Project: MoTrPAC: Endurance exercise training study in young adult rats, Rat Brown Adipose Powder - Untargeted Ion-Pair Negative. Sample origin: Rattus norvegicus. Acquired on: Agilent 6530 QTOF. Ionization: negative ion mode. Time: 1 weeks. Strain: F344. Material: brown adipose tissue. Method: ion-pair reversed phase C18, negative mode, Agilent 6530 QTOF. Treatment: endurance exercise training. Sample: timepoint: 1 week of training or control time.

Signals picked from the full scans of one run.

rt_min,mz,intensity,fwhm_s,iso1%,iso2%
7.08,387.025,5.7e3,9,-,-
7.08,358.948,5.6e3,11,-,-
7.08,143.992,4.5e3,12,-,-
7.08,432.979,4.4e3,12,-,-
7.08,219.978,3.6e3,9,-,-
7.08,434.951,3.6e3,12,-,-
7.08,258.991,2.5e3,9,-,-
7.08,542.982,2.5e3,10,-,-
7.08,364.960,2.4e3,9,-,-
7.08,383.983,2.4e3,8,-,-
7.08,1051.947,2.3e3,13,-,-
7.08,520.988,2.3e3,10,-,-
7.08,242.966,2.3e3,8,-,-
7.10,505.001,8.0e3,8,16,-
7.10,398.982,7.4e3,12,-,-
7.10,463.012,6.8e3,10,-,-
7.10,282.958,4.9e3,9,-,-
7.10,440.958,4.3e3,8,-,-
7.10,516.955,3.9e3,10,-,-
7.10,347.012,3.8e3,7,-,-
7.10,115.921,3.6e3,13,-,-
7.10,556.974,3.2e3,10,-,-
7.10,522.966,3.2e3,7,-,-
7.10,176.988,3.2e3,11,-,-
7.10,429.014,2.7e3,5,-,-
7.10,362.987,2.6e3,6,-,-
7.10,492.938,2.5e3,8,-,-
7.10,134.895,2.4e3,11,-,-
7.10,562.981,2.3e3,6,-,-
7.10,538.999,2.2e3,7,-,-
7.10,329.002,2.2e3,6,-,-
7.12,340.997,9.2e3,11,-,-
7.12,132.924,6.9e3,13,-,-
7.12,243.028,6.7e3,6,-,-
7.12,305.023,6.0e3,11,-,-
7.12,714.166,5.6e3,6,-,-
7.12,480.985,5.5e3,12,-,-
7.12,587.005,3.7e3,9,-,-
7.12,456.995,3.7e3,11,-,-
7.12,99.926,3.5e3,13,-,-
7.12,400.978,3.4e3,13,-,-
7.12,334.977,3.1e3,15,-,-
7.12,311.015,2.8e3,10,-,-
7.12,325.031,2.7e3,4,-,-
7.12,511.017,2.6e3,9,-,-
7.12,200.955,2.4e3,11,-,-
7.12,382.985,2.3e3,7,-,-
7.12,277.181,2.3e3,32,-,-
7.12,408.984,2.2e3,4,-,-
7.13,119.947,4.6e3,9,-,-
7.13,223.020,3.1e3,9,-,-
7.13,376.918,2.4e3,8,-,-
7.15,178.018,5.1e3,4,-,-
7.15,1086.138,4.9e3,5,58,-
7.15,856.099,4.0e3,3,-,-
7.15,401.043,3.9e3,8,-,-
7.15,796.076,2.5e3,4,-,-
7.17,747.082,9.9e3,4,-,-
7.17,774.097,9.2e3,7,32,-
7.17,892.121,8.7e3,6,28,27
7.17,906.136,6.6e3,4,-,-
7.17,673.094,5.4e3,9,49,-
7.17,922.131,4.5e3,12,-,-
7.17,1065.129,3.8e3,3,-,-
7.17,783.063,3.7e3,4,-,-
7.17,655.996,3.3e3,10,-,-
7.17,969.186,3.3e3,11,-,-
7.17,1014.137,2.4e3,8,-,-
7.17,657.991,2.3e3,10,-,-
7.17,468.130,2.2e3,7,-,-
7.18,1013.634,4.1e3,9,-,-
7.18,613.073,3.2e3,9,-,-
7.20,60.267,2.9e3,4,-,-
7.20,61.426,2.7e3,5,-,-
7.22,356.060,6.6e3,7,-,-
7.22,408.013,3.7e3,8,-,-
7.22,99.117,3.5e3,5,-,-
7.22,60.215,3.1e3,4,-,-
7.22,60.321,2.7e3,4,-,-
7.23,960.592,2.6e3,8,71,-
7.25,1012.632,1.1e4,9,78,-
7.25,638.025,8.8e3,11,25,12
7.25,551.045,2.5e3,9,-,-
7.27,1015.638,1.1e4,4,74,-
7.27,698.079,1.0e4,11,28,39
7.27,576.031,8.0e3,11,25,-
7.27,954.614,5.9e3,6,76,-
7.27,1023.620,4.3e3,5,37,-
7.27,559.030,3.8e3,9,50,-
7.27,962.597,3.7e3,5,64,-
7.27,793.170,3.6e3,12,-,-
7.27,401.047,3.5e3,8,-,-
7.27,681.076,3.4e3,9,-,-
7.27,798.028,2.8e3,7,-,-
7.27,196.030,2.7e3,6,-,-
7.27,944.123,2.6e3,5,-,-
7.27,800.028,2.6e3,5,43,-
7.27,1024.120,2.6e3,8,63,-
7.27,418.971,2.6e3,7,-,-
7.27,787.116,2.4e3,7,68,-
